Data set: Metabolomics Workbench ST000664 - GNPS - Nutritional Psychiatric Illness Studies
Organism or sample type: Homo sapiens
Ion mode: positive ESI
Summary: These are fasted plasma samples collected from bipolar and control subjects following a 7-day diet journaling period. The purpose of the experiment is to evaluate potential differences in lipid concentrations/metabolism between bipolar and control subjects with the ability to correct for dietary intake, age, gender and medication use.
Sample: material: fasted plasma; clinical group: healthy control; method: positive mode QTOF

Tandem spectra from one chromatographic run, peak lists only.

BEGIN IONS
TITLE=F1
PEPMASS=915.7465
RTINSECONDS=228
245.1556 2
378.2897 60
557.4415 100
736.5990 25
END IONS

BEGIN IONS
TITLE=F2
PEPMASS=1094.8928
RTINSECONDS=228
359.3135 2
376.3402 4
378.2875 22
557.4419 100
557.9362 4
736.5932 37
915.7388 6
END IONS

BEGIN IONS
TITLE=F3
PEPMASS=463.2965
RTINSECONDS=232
104.9935 9
329.2435 7
381.2979 100
403.2793 22
463.3005 25
END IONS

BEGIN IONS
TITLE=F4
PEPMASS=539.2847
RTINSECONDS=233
213.0056 5
381.3006 3
405.2300 17
419.2371 2
423.2379 3
479.2644 100
497.2733 2
539.2866 30
END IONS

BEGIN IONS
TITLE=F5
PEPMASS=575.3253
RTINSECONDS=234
217.0185 100
381.2980 10
575.3260 31
END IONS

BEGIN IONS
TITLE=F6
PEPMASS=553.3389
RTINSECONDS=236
59.0633 12
116.9681 8
195.0357 100
217.0176 8
218.0230 2
323.2289 2
359.3724 3
517.4628 2
END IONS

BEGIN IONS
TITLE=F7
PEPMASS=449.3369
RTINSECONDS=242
59.0632 100
116.9680 3
195.0311 3
196.0448 2
387.3024 2
388.9721 2
414.3231 6
431.0259 5
449.3387 97
END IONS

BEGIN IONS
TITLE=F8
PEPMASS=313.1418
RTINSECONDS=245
59.0615 6
65.0396 4
81.0704 2
91.0557 97
117.1086 3
119.0875 3
121.0266 4
149.0234 100
164.1131 4
205.0854 29
285.2966 2
295.2346 7
313.1428 27
END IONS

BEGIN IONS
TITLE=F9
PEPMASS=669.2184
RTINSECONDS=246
59.0629 24
163.1508 1
195.0391 2
225.8788 1
279.0973 5
503.2321 1
652.3936 2
669.2131 100
END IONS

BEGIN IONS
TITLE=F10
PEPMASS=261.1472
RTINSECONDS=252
98.9757 100
99.9781 38
140.0029 39
141.0063 25
159.0069 16
159.0309 5
159.0416 21
160.0012 51
160.0355 32
167.0835 5
177.0087 17
201.0511 42
END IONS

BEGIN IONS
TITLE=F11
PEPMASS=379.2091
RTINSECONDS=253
59.0614 7
71.0836 29
101.0634 10
149.0251 100
196.9448 7
214.9523 35
214.9639 35
217.0172 57
232.9685 15
258.9643 8
274.9662 24
279.1017 16
298.0115 8
362.3108 9
362.3430 28
379.2126 33
END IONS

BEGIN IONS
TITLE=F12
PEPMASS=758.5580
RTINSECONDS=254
59.0626 3
124.9986 1
184.0739 18
281.0527 1
355.0126 1
755.9731 1
758.5624 100
END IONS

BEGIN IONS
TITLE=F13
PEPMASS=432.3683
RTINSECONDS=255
57.0372 5
75.0465 8
89.0624 3
119.0872 5
131.0696 40
133.0870 4
195.0334 6
204.1901 3
237.0863 4
238.0870 9
267.2655 5
273.2248 3
285.2805 4
299.2878 2
341.3050 100
397.3234 4
397.3422 9
414.0042 3
415.2104 8
415.2531 17
415.3401 71
432.3651 16
END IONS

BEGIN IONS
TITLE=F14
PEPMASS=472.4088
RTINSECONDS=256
59.0626 58
206.0056 2
295.2190 2
315.1855 3
337.2415 10
338.2440 11
413.2451 4
413.2660 9
413.2787 3
413.2878 2
437.4026 4
455.3276 2
472.4089 100
END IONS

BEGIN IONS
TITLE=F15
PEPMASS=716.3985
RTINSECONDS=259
119.0847 25
129.0543 2
133.0633 5
219.0905 4
285.1698 4
303.1775 2
309.1873 3
358.2795 2
405.2112 4
411.2108 6
417.2213 4
431.2322 18
497.1945 9
539.2784 8
563.2827 18
565.2998 44
573.3934 2
573.4114 5
579.2709 5
595.3977 3
698.4111 3
699.3671 100
699.5471 9
716.4017 96
END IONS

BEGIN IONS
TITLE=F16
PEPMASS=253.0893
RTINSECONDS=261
59.0631 43
88.9377 3
114.9526 2
116.9685 70
134.9789 6
152.9886 2
195.0364 100
253.0892 13
END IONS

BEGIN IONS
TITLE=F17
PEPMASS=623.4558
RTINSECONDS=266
59.0625 10
195.0396 4
371.0534 4
427.3553 1
437.3254 2
517.2144 3
540.2618 3
558.2618 4
561.2593 2
563.2941 4
623.4628 100
END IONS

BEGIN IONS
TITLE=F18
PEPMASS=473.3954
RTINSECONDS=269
59.0628 88
116.9664 4
195.0369 40
232.9808 2
237.0802 20
239.0045 4
279.0945 15
279.1564 5
390.9797 2
413.2567 4
414.2633 6
456.3001 2
473.3934 100
END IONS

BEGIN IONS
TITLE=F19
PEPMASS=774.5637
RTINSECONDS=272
184.0733 24
437.3229 7
756.5509 56
774.5605 100
END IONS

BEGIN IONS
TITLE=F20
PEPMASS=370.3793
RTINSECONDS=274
57.0721 2
59.0630 56
71.0868 2
85.0994 3
135.1135 2
175.0931 3
176.1180 3
195.0343 3
232.9836 2
312.3235 7
317.2857 4
324.3269 5
325.3260 37
335.2967 2
335.3315 4
338.3349 6
353.2542 2
353.2805 4
353.3013 19
353.3187 4
353.3370 18
370.3824 100
END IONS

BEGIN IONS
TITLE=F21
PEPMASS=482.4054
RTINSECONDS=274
89.0613 12
105.0689 2
133.0694 3
133.0872 13
177.0904 18
177.1115 6
195.0363 3
195.1211 1
223.0667 3
239.1473 2
272.9502 2
281.0524 3
283.1472 3
283.1740 66
338.3388 2
357.0710 3
377.2159 7
378.2238 7
422.3168 2
422.3400 3
441.2998 1
464.3966 2
464.4346 2
465.1177 2
465.3435 3
465.3727 25
482.4011 100
END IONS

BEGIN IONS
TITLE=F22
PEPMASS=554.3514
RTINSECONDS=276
217.0177 100
360.3234 5
371.1029 2
554.3499 26
END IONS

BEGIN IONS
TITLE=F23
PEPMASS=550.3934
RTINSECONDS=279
135.0835 6
137.0980 4
165.0911 100
174.1353 7
195.0377 3
213.1041 8
295.2071 6
429.3697 23
429.3984 17
468.2352 6
497.4323 12
END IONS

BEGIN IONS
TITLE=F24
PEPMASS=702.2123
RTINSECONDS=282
73.0497 2
147.0668 2
149.0480 3
207.0311 5
223.0639 13
266.9998 11
268.9809 2
281.0508 21
285.0121 3
297.0826 11
299.0597 2
315.0891 3
341.0186 29
355.0696 64
359.0319 4
360.3180 3
364.3622 2
365.1419 2
371.1013 63
429.0876 44
445.1199 41
463.1324 2
503.1008 4
519.1398 5
651.1457 2
667.1775 11
685.1908 3
702.2115 100
END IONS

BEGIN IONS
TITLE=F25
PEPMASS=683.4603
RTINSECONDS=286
59.0639 12
60.0713 2
223.0491 2
279.1129 2
336.1893 3
454.1225 2
455.1213 4
500.4236 2
510.1836 7
511.1927 13
566.2358 3
567.2521 6
621.2889 2
621.3037 4
621.4279 2
622.3147 26
623.3159 64
624.3179 4
624.4257 5
643.2964 3
683.4639 100
END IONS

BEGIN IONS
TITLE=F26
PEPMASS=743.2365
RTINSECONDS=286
59.0629 17
122.0790 13
123.0906 6
661.2447 1
699.2623 5
743.2361 100
END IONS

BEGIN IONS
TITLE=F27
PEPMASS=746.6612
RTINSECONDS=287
125.1096 7
126.1083 3
184.0712 8
360.3229 47
409.3282 100
746.6597 20
END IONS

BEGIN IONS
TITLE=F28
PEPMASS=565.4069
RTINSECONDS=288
215.1453 4
223.0523 21
241.0649 3
271.2076 7
279.1152 15
297.1243 3
335.1787 10
397.0609 6
413.3278 6
431.3363 5
453.1232 27
509.1844 100
END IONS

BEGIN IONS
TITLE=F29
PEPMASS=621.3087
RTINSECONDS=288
159.0811 2
193.0411 1
205.0414 1
213.1640 2
215.1438 5
223.0525 14
241.0628 2
241.1955 2
243.1745 2
271.2064 12
279.1152 16
297.1254 3
321.0293 1
335.1777 17
377.0910 2
397.0599 6
433.1535 6
453.1219 25
509.1832 62
565.2461 43
619.3156 2
621.3067 100
END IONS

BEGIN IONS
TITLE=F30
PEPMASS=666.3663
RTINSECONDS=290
335.1773 2
433.1536 2
453.1225 2
509.1844 11
565.2459 8
621.3079 96
666.3653 100
END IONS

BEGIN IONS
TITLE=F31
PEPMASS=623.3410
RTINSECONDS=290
215.1427 3
216.1443 3
223.0525 15
224.0557 11
225.0571 5
271.2055 6
272.2092 8
273.2110 6
279.1156 10
280.1179 11
281.1218 8
335.1757 6
336.1805 12
337.1826 9
398.0600 4
399.0632 4
434.1598 3
435.1597 5
453.1184 5
454.1259 20
455.1255 28
509.1846 7
510.1871 56
511.1900 100
566.2496 19
567.2520 77
621.3072 2
END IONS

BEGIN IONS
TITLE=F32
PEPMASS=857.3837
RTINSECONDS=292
195.0356 22
237.0832 100
643.2817 2
857.3791 37
END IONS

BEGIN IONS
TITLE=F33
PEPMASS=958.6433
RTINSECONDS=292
335.1761 3
509.1848 9
565.2477 11
621.3081 100
958.6413 46
END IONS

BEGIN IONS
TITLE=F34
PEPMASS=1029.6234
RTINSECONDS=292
409.3262 4
509.1841 2
565.2441 3
566.2529 2
621.3093 25
622.3094 29
638.3347 8
639.3340 9
643.2916 100
1029.6226 52
END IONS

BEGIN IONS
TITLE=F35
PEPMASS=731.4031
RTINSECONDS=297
111.0926 68
184.0729 8
223.0567 2
271.2137 2
279.1183 2
397.0460 2
453.1205 5
509.1843 9
565.2484 3
621.3057 4
621.3273 2
643.2705 1
643.3010 3
671.3773 2
671.4373 2
673.5081 2
731.3935 100
END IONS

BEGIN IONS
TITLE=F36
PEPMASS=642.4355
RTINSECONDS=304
105.0713 12
385.2953 7
505.3502 7
607.4007 2
607.5636 5
625.3160 2
625.4073 100
642.4351 46
END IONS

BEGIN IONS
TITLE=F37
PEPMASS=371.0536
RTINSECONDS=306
59.0634 49
83.0545 4
111.0432 4
116.9682 35
129.0493 4
129.0609 6
134.9804 2
147.0699 11
161.0299 2
182.8284 3
184.8535 7
195.0357 95
208.8913 2
232.9817 10
250.9938 4
268.2596 18
292.9991 5
295.0179 2
310.9989 15
329.0070 14
329.0364 3
350.2451 3
353.3463 4
354.2103 3
354.3524 4
354.3750 3
355.0728 13
371.0554 100
END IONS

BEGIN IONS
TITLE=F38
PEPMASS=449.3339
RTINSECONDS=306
59.0633 100
111.0904 3
253.0911 2
359.2042 5
361.0241 4
387.0741 4
431.3771 9
431.3999 29
449.3385 96
END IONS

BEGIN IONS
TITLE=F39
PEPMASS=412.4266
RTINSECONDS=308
57.0757 2
59.0629 80
59.0803 13
148.8927 6
167.0314 7
217.0200 46
218.0266 8
218.0402 4
232.9828 95
250.9907 4
251.0082 19
293.0044 48
293.0205 9
311.0127 19
352.0278 45
395.2309 21
395.3720 11
395.3987 16
412.4290 100
END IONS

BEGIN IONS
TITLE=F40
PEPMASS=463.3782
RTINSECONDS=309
57.0711 2
59.0666 6
69.0706 1
125.0635 6
137.0614 4
147.1233 2
177.0889 9
179.0772 6
195.0357 5
272.9719 4
281.0439 3
342.0098 1
342.0250 8
381.2992 12
403.2985 4
403.3595 5
417.3638 4
427.3529 15
427.3753 9
428.3592 9
430.0883 4
445.3653 48
446.1148 8
463.3750 100
END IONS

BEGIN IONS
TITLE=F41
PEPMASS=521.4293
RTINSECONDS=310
59.0629 23
59.0849 1
133.0818 1
177.0911 2
195.0393 13
417.1447 9
445.3745 4
503.4048 5
503.4443 4
521.4310 100
END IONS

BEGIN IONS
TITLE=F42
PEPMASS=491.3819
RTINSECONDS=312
59.0624 58
100.1107 2
195.0359 6
297.1247 2
371.2172 2
379.1655 3
431.0080 3
431.1810 7
431.2453 8
456.3691 16
491.3845 100
END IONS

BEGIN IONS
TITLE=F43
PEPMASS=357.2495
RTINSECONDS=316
59.0634 2
86.1075 3
104.1110 4
118.9134 2
118.9246 2
136.9329 3
162.9476 27
163.8003 3
180.9523 3
222.0219 7
236.2380 11
240.0300 3
252.1542 4
264.2642 1
283.2580 3
284.2681 8
294.2257 4
296.9981 3
340.3549 6
348.2441 34
357.2531 100
END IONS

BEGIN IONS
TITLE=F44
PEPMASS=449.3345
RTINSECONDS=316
59.0623 95
116.9630 4
125.0600 4
195.0330 32
197.0525 10
255.0066 9
416.3652 7
449.3399 100
END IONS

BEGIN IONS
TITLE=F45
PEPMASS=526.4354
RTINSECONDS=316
89.0621 14
133.0856 48
177.1239 7
327.2055 100
491.4347 17
509.3951 17
509.4101 8
END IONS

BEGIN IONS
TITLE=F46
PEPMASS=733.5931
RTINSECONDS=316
184.0731 28
675.5396 100
733.5921 20
END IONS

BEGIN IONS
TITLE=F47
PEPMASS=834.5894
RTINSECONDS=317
184.0746 2
236.2392 19
264.2682 8
282.2774 2
474.4656 9
492.4752 89
510.4859 20
624.4239 2
654.5258 5
749.4664 3
772.4330 3
774.4849 2
774.5146 9
776.4752 3
803.4973 3
816.5800 99
834.5877 100
END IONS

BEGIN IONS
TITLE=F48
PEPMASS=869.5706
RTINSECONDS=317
184.0741 25
638.4482 3
675.5379 100
697.5231 3
869.5692 15
END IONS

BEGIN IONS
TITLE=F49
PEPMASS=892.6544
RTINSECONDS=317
59.0621 4
492.4753 10
638.4536 23
639.4686 3
697.4964 3
697.5253 30
698.5267 100
816.5905 10
834.5890 8
END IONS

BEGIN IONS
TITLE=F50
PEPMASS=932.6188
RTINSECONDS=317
184.0729 3
188.0825 3
203.1052 5
259.1669 100
637.4188 4
639.4324 10
785.4431 10
803.4413 3
803.4813 11
803.5293 7
841.5233 29
859.4873 8
859.5280 19
872.4442 4
872.4734 4
873.4734 2
897.5628 17
897.5962 37
915.5674 20
915.5990 51
915.6384 20
932.6147 77
END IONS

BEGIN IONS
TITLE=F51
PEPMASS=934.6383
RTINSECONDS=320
415.1745 7
471.2366 10
527.2991 16
563.2261 4
581.2366 9
583.3603 4
619.2884 5
637.2993 14
639.4221 4
675.3510 8
693.3611 20
731.4128 13
749.4241 30
787.4754 3
805.4847 10
843.5387 2
861.5458 4
899.5989 2
917.6118 1
931.6330 1
934.6370 100
END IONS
